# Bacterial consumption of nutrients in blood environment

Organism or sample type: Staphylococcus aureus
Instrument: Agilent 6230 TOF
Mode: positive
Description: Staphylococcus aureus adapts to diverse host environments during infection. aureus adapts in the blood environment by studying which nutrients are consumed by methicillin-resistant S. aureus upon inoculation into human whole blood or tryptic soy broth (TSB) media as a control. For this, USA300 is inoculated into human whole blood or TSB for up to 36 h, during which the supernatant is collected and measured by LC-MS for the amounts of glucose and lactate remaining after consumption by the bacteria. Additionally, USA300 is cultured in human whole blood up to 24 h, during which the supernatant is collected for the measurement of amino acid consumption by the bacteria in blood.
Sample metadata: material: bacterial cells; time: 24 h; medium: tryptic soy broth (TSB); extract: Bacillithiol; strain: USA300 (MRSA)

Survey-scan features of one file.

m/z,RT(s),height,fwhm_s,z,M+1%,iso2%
448.261,209,1.4e4,229,-,-,-
431.249,209,6.1e3,43,-,-,-
546.313,209,6.1e3,49,-,-,-
143.083,210,3.7e4,11,-,-,-
393.217,210,2.5e4,26,-,-,-
491.326,210,6.1e3,9,-,-,-
469.350,210,5.9e3,8,-,-,-
388.259,211,1.2e4,37,-,-,-
394.242,211,9.2e3,36,-,-,-
458.382,211,7.8e3,10,-,-,-
226.183,211,6.1e3,33,-,-,-
504.289,212,7.8e3,13,-,-,-
681.485,212,7.6e3,111,-,-,-
503.278,213,1.6e4,14,-,-,-
457.355,213,1.2e4,238,-,-,-
824.223,213,1.1e4,228,-,-,-
212.154,213,6.3e3,40,-,-,-
173.030,213,6.0e3,15,-,-,-
355.234,214,6.3e3,23,-,-,-
97.038,215,3.3e4,11,-,-,-
771.153,215,1.3e4,236,-,-,-
460.299,215,8.8e3,103,-,-,-
402.187,215,7.3e3,23,-,-,-
754.558,215,6.4e3,76,-,-,-
825.218,216,2.1e4,243,-,-,-
839.456,216,8.6e3,126,-,-,-
952.391,216,6.9e3,160,1,72,-
381.136,216,6.4e3,19,-,-,-
625.348,216,5.9e3,107,-,-,-
377.264,216,5.8e3,7,-,-,-
565.543,217,2.2e4,91,-,-,-
93.046,217,1.2e4,10,-,-,-
296.146,217,1.1e4,26,-,-,-
376.197,217,1.0e4,114,-,-,-
136.130,217,8.9e3,11,-,-,-
339.156,217,7.4e3,16,-,-,-
700.318,217,6.2e3,44,-,-,-
298.068,217,5.8e3,25,-,-,-
165.112,218,2.8e4,129,-,-,-
760.522,218,1.6e4,129,1,34,-
351.140,218,1.5e4,19,-,-,-
210.114,218,6.7e3,19,-,-,-
279.111,218,6.7e3,12,-,-,-
108.077,218,6.2e3,22,-,-,-
541.316,218,5.8e3,14,-,-,-
263.213,218,5.8e3,5,-,-,-
996.415,219,1.1e4,285,-,-,-
744.342,219,1.1e4,197,-,-,-
783.501,219,6.0e3,129,-,-,-
624.343,220,1.3e4,140,-,-,-
657.032,220,1.3e4,225,-,-,-
479.294,220,5.8e3,10,-,-,-
487.366,221,2.0e4,237,-,-,-
413.309,221,1.3e4,9,-,-,-
281.102,221,1.2e4,13,-,-,-
280.167,221,6.8e3,16,-,-,-
533.400,222,9.4e3,46,-,-,-
424.278,222,7.4e3,9,-,-,-
488.359,222,6.9e3,10,-,-,-
486.284,222,6.6e3,47,-,-,-
474.321,222,5.9e3,80,-,-,-
416.276,222,5.8e3,18,-,-,-
283.135,223,1.2e4,16,-,-,-
566.546,223,1.0e4,79,-,-,-
313.239,223,9.1e3,126,-,-,-
502.277,223,7.9e3,69,-,-,-
497.230,223,7.7e3,16,-,-,-
380.177,223,6.6e3,10,-,-,-
258.185,223,6.6e3,11,-,-,-
252.118,224,2.5e4,10,-,-,-
770.158,224,1.4e4,227,-,-,-
745.349,224,5.8e3,58,-,-,-
133.122,225,1.6e4,18,-,-,-
466.409,225,9.0e3,14,-,-,-
545.404,225,6.5e3,125,-,-,-
669.372,225,6.2e3,43,-,-,-
582.477,226,3.5e4,14,1,38,16
759.517,226,3.4e4,137,-,-,-
385.300,227,2.0e4,232,-,-,-
399.243,227,1.4e4,36,-,-,-
172.128,227,1.3e4,23,-,-,-
387.142,227,1.2e4,61,-,-,-
501.380,227,8.5e3,223,-,-,-
264.200,227,7.6e3,77,-,-,-
579.540,227,7.0e3,82,-,-,-
469.199,227,6.0e3,86,-,-,-
474.316,227,5.9e3,19,-,-,-
174.151,228,7.5e3,77,-,-,-
402.189,228,6.1e3,32,-,-,-
154.125,229,2.1e4,12,-,-,-
429.164,229,1.7e4,17,-,-,-
410.405,229,1.3e4,14,-,-,-
284.200,229,9.3e3,28,-,-,-
458.378,229,8.4e3,18,-,-,-
619.442,229,7.9e3,188,-,-,-
450.268,229,7.2e3,53,-,-,-
430.325,229,6.8e3,166,-,-,-
518.263,229,6.3e3,21,-,-,-
83.054,229,6.2e3,26,-,-,-
466.266,230,7.6e3,9,-,-,-
